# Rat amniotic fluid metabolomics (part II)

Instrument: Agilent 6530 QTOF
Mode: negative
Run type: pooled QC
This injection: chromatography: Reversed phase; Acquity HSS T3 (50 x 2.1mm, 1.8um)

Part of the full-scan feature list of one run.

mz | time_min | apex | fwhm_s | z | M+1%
159.950 | 23.85 | 1.6e3 | 4 | - | -
529.426 | 23.86 | 3.2e3 | 4 | - | -
788.508 | 23.86 | 2.5e3 | 4 | - | -
554.479 | 23.86 | 7.4e3 | 4 | - | -
555.458 | 23.86 | 4.8e3 | 2 | - | -
640.422 | 23.86 | 1.6e3 | 2 | - | -
812.550 | 23.87 | 5.5e3 | 4 | 1 | 58
377.341 | 23.87 | 3.4e3 | 5 | 1 | 31
698.556 | 23.87 | 2.3e3 | 4 | 1 | 42
533.457 | 23.87 | 2.0e3 | 11 | - | -
828.521 | 23.87 | 1.5e3 | 2 | 1 | 59
842.518 | 23.88 | 7.6e3 | 4 | 1 | 48
766.527 | 23.88 | 3.2e3 | 5 | 1 | 41
764.505 | 23.89 | 5.6e3 | 5 | 1 | 50
904.488 | 23.89 | 2.7e3 | 4 | 1 | 54
910.508 | 23.89 | 2.6e3 | 4 | 1 | 52
227.201 | 23.89 | 2.1e3 | 15 | - | -
972.474 | 23.89 | 1.9e3 | 5 | 1 | 53
551.465 | 23.89 | 1.7e3 | 5 | 1 | 40
218.954 | 23.90 | 1.9e3 | 18 | - | -
203.972 | 23.90 | 1.6e3 | 16 | - | -
445.367 | 23.90 | 1.5e3 | 5 | - | -
848.545 | 23.91 | 5.1e3 | 9 | 1 | 56
362.944 | 23.91 | 1.6e3 | 13 | - | -
160.842 | 23.91 | 1.5e3 | 6 | - | -
255.232 | 23.91 | 8.3e3 | 15 | 1 | 21
283.264 | 23.91 | 6.0e3 | 15 | - | -
693.486 | 23.91 | 3.8e3 | 8 | - | -
138.894 | 23.91 | 1.8e3 | 8 | - | -
489.215 | 23.91 | 1.7e3 | 16 | - | -
310.930 | 23.91 | 1.6e3 | 11 | - | -
162.839 | 23.91 | 1.4e3 | 9 | - | -
759.565 | 23.92 | 5.7e3 | 4 | 1 | 55
481.333 | 23.92 | 3.0e3 | 10 | 1 | 45
695.490 | 23.92 | 2.0e3 | 8 | - | -
419.351 | 23.92 | 1.8e3 | 3 | 1 | 39
421.407 | 23.92 | 1.6e3 | 15 | - | -
767.537 | 23.92 | 1.6e3 | 4 | 1 | 37
159.947 | 23.93 | 2.0e3 | 22 | - | -
325.184 | 23.94 | 9.4e3 | 15 | 1 | 23
136.894 | 23.94 | 3.7e3 | 15 | - | -
595.289 | 23.95 | 2.9e3 | 11 | - | -
954.510 | 23.95 | 2.1e3 | 3 | 1 | 50
148.931 | 23.95 | 1.9e3 | 12 | - | -
403.164 | 23.95 | 1.5e3 | 12 | - | -
960.515 | 23.95 | 1.5e3 | 3 | - | -
217.952 | 23.96 | 9.4e3 | 34 | - | -
892.531 | 23.96 | 4.0e3 | 4 | 1 | 56
814.517 | 23.96 | 3.4e3 | 4 | - | -
173.958 | 23.96 | 3.1e3 | 44 | - | -
620.293 | 23.96 | 2.1e3 | 9 | 1 | 29
365.343 | 23.96 | 1.5e3 | 4 | - | -
686.418 | 23.96 | 2.2e3 | 6 | - | -
231.931 | 23.96 | 2.0e3 | 35 | - | -
115.956 | 23.96 | 1.6e3 | 44 | - | -
719.508 | 23.96 | 1.5e3 | 9 | 1 | 54
491.359 | 23.97 | 5.2e3 | 33 | 1 | 46
868.530 | 23.97 | 4.5e3 | 3 | 1 | 65
790.520 | 23.97 | 3.7e3 | 3 | 1 | 54
379.268 | 23.97 | 2.2e3 | 22 | 1 | 28
936.516 | 23.97 | 1.8e3 | 3 | - | -
930.505 | 23.97 | 1.7e3 | 3 | 1 | 60
762.531 | 23.97 | 1.5e3 | 3 | 1 | 53
877.523 | 23.98 | 6.1e3 | 8 | 1 | 55
883.538 | 23.98 | 3.7e3 | 3 | 1 | 52
945.508 | 23.98 | 2.9e3 | 4 | 1 | 45
729.526 | 23.98 | 2.9e3 | 4 | 1 | 48
805.527 | 23.98 | 2.7e3 | 4 | 1 | 53
727.512 | 23.98 | 1.5e3 | 3 | 1 | 39
770.577 | 23.99 | 3.8e3 | 3 | 1 | 57
833.512 | 24.00 | 4.5e3 | 6 | 1 | 65
820.567 | 24.00 | 1.6e3 | 5 | 1 | 60
687.545 | 24.02 | 2.4e3 | 6 | 1 | 49
740.537 | 24.04 | 3.5e3 | 7 | - | -
736.495 | 24.04 | 3.3e3 | 4 | - | -
661.397 | 24.04 | 3.1e3 | 12 | 1 | 36
786.511 | 24.04 | 2.3e3 | 4 | 1 | 44
874.559 | 24.05 | 2.7e3 | 5 | 1 | 55
703.515 | 24.06 | 7.9e3 | 4 | 1 | 46
814.525 | 24.06 | 3.8e3 | 4 | - | -
892.532 | 24.06 | 3.3e3 | 4 | 1 | 55
659.383 | 24.06 | 2.6e3 | 8 | - | -
746.576 | 24.06 | 2.4e3 | 4 | - | -
148.929 | 24.06 | 1.5e3 | 5 | - | -
353.342 | 24.06 | 9.3e3 | 3 | 1 | 25
705.532 | 24.06 | 3.3e3 | 5 | 1 | 40
600.519 | 24.06 | 2.9e3 | 4 | 1 | 38
712.494 | 24.06 | 2.5e3 | 4 | 1 | 56
501.275 | 24.06 | 1.8e3 | 3 | - | -
945.512 | 24.06 | 1.7e3 | 4 | 1 | 67
311.168 | 24.07 | 1.9e3 | 17 | - | -
792.534 | 24.07 | 1.8e3 | 4 | 1 | 49
679.513 | 24.07 | 1.6e3 | 13 | - | -
612.529 | 24.07 | 1.6e3 | 12 | - | -
526.296 | 24.07 | 1.6e3 | 3 | 1 | 44
762.509 | 24.08 | 8.2e3 | 7 | 1 | 46
812.546 | 24.08 | 5.5e3 | 4 | 1 | 55
555.441 | 24.08 | 1.7e3 | 6 | - | -
936.512 | 24.08 | 1.6e3 | 5 | 1 | 75
281.248 | 24.08 | 1.5e3 | 15 | - | -
619.289 | 24.09 | 5.2e3 | 13 | - | -
840.534 | 24.09 | 4.4e3 | 4 | - | -
868.532 | 24.09 | 3.9e3 | 6 | 1 | 60
598.505 | 24.09 | 3.8e3 | 4 | 1 | 41
930.506 | 24.09 | 1.7e3 | 5 | 1 | 60
428.186 | 24.09 | 1.6e3 | 12 | - | -
559.473 | 24.10 | 9.2e3 | 11 | 1 | 47
918.547 | 24.10 | 5.6e3 | 4 | 1 | 58
558.464 | 24.10 | 5.2e3 | 4 | - | -
790.530 | 24.10 | 4.2e3 | 6 | 1 | 46
379.268 | 24.10 | 2.8e3 | 16 | - | -
980.519 | 24.10 | 2.6e3 | 4 | 1 | 51
842.535 | 24.10 | 2.5e3 | 3 | 1 | 46
531.442 | 24.10 | 2.0e3 | 5 | 1 | 27
568.495 | 24.11 | 1.1e4 | 4 | 1 | 43
512.283 | 24.11 | 2.4e3 | 3 | 1 | 37
407.314 | 24.11 | 2.4e3 | 4 | - | -
758.576 | 24.11 | 2.2e3 | 3 | 1 | 46
856.536 | 24.11 | 1.9e3 | 3 | - | -
203.973 | 24.11 | 1.5e3 | 6 | - | -
391.355 | 24.11 | 2.8e3 | 7 | - | -
218.953 | 24.12 | 2.1e3 | 12 | - | -
277.146 | 24.12 | 1.8e3 | 18 | - | -
894.548 | 24.13 | 1.1e4 | 5 | 1 | 53
956.519 | 24.13 | 4.2e3 | 5 | 1 | 47
423.228 | 24.13 | 2.4e3 | 18 | - | -
962.533 | 24.13 | 2.1e3 | 6 | 1 | 54
816.534 | 24.14 | 9.3e3 | 5 | 1 | 46
884.523 | 24.14 | 1.9e3 | 7 | - | -
606.511 | 24.15 | 1.9e3 | 4 | 1 | 46
148.932 | 24.15 | 1.6e3 | 7 | - | -
422.230 | 24.16 | 7.0e3 | 16 | - | -
862.554 | 24.16 | 2.5e3 | 10 | - | -
841.567 | 24.16 | 9.3e3 | 4 | 1 | 50
763.550 | 24.16 | 8.9e3 | 4 | 1 | 49
611.525 | 24.16 | 3.9e3 | 9 | - | -
903.541 | 24.16 | 3.6e3 | 5 | 1 | 57
909.555 | 24.16 | 2.1e3 | 4 | 1 | 61
859.528 | 24.16 | 2.0e3 | 5 | 1 | 54
831.541 | 24.17 | 2.0e3 | 5 | 1 | 43
971.523 | 24.17 | 1.7e3 | 4 | 1 | 56
538.297 | 24.18 | 2.5e3 | 4 | 1 | 54
164.927 | 24.18 | 2.0e3 | 15 | - | -
132.941 | 24.18 | 2.0e3 | 19 | - | -
513.274 | 24.18 | 1.8e3 | 4 | - | -
433.332 | 24.18 | 1.8e3 | 5 | - | -
101.936 | 24.19 | 4.3e3 | 17 | - | -
283.264 | 24.19 | 3.0e3 | 14 | - | -
242.943 | 24.19 | 2.7e3 | 16 | - | -
132.868 | 24.19 | 2.4e3 | 16 | - | -
255.233 | 24.20 | 3.7e3 | 15 | - | -
159.948 | 24.20 | 2.8e3 | 12 | - | -
134.891 | 24.20 | 2.1e3 | 10 | - | -
163.898 | 24.20 | 2.0e3 | 5 | - | -
838.560 | 24.20 | 1.9e3 | 5 | 1 | 57
974.492 | 24.20 | 1.8e3 | 4 | 1 | 62
844.535 | 24.21 | 1.0e4 | 3 | 1 | 49
766.521 | 24.21 | 9.2e3 | 3 | 1 | 42
557.457 | 24.21 | 9.1e3 | 7 | - | -
681.532 | 24.21 | 6.5e3 | 5 | 1 | 49
906.505 | 24.21 | 3.4e3 | 3 | - | -
231.931 | 24.21 | 3.0e3 | 15 | - | -
912.524 | 24.21 | 2.9e3 | 3 | 1 | 52
391.289 | 24.21 | 2.6e3 | 16 | - | -
688.492 | 24.21 | 2.3e3 | 5 | 1 | 41
671.503 | 24.21 | 2.0e3 | 4 | 1 | 46
834.513 | 24.21 | 2.0e3 | 3 | - | -
684.409 | 24.21 | 1.8e3 | 4 | 1 | 51
846.555 | 24.21 | 1.6e3 | 3 | - | -
136.896 | 24.21 | 1.6e3 | 4 | - | -
428.189 | 24.21 | 1.6e3 | 5 | - | -
203.972 | 24.21 | 1.5e3 | 8 | - | -
173.957 | 24.21 | 4.5e3 | 15 | - | -
134.866 | 24.21 | 2.5e3 | 17 | - | -
862.540 | 24.21 | 2.5e3 | 6 | - | -
115.956 | 24.21 | 2.4e3 | 12 | - | -
119.909 | 24.21 | 1.4e3 | 10 | - | -
817.563 | 24.22 | 3.2e3 | 3 | - | -
814.559 | 24.22 | 2.8e3 | 7 | - | -
659.388 | 24.22 | 2.0e3 | 6 | 1 | 52
98.939 | 24.22 | 1.9e3 | 18 | - | -
740.541 | 24.22 | 1.6e3 | 3 | - | -
379.357 | 24.23 | 2.3e3 | 6 | - | -
908.517 | 24.23 | 1.5e3 | 5 | 1 | 73
732.503 | 24.24 | 2.7e3 | 4 | 1 | 44
581.449 | 24.24 | 1.8e3 | 6 | - | -
980.517 | 24.25 | 4.0e3 | 5 | 1 | 53
830.499 | 24.25 | 3.7e3 | 4 | 1 | 56
936.506 | 24.25 | 2.5e3 | 4 | 1 | 70
876.574 | 24.26 | 1.9e3 | 8 | - | -
637.539 | 24.26 | 1.8e3 | 14 | 1 | 33
918.548 | 24.26 | 1.1e4 | 5 | 1 | 55
770.513 | 24.26 | 5.3e3 | 5 | 1 | 43
799.594 | 24.27 | 1.7e3 | 5 | - | -
808.548 | 24.27 | 1.5e3 | 7 | 1 | 62
761.581 | 24.28 | 9.3e3 | 4 | - | -
218.954 | 24.28 | 1.7e3 | 4 | - | -
894.546 | 24.30 | 7.8e3 | 3 | 1 | 55
912.503 | 24.30 | 2.6e3 | 4 | 1 | 66
956.518 | 24.30 | 2.5e3 | 3 | 1 | 67
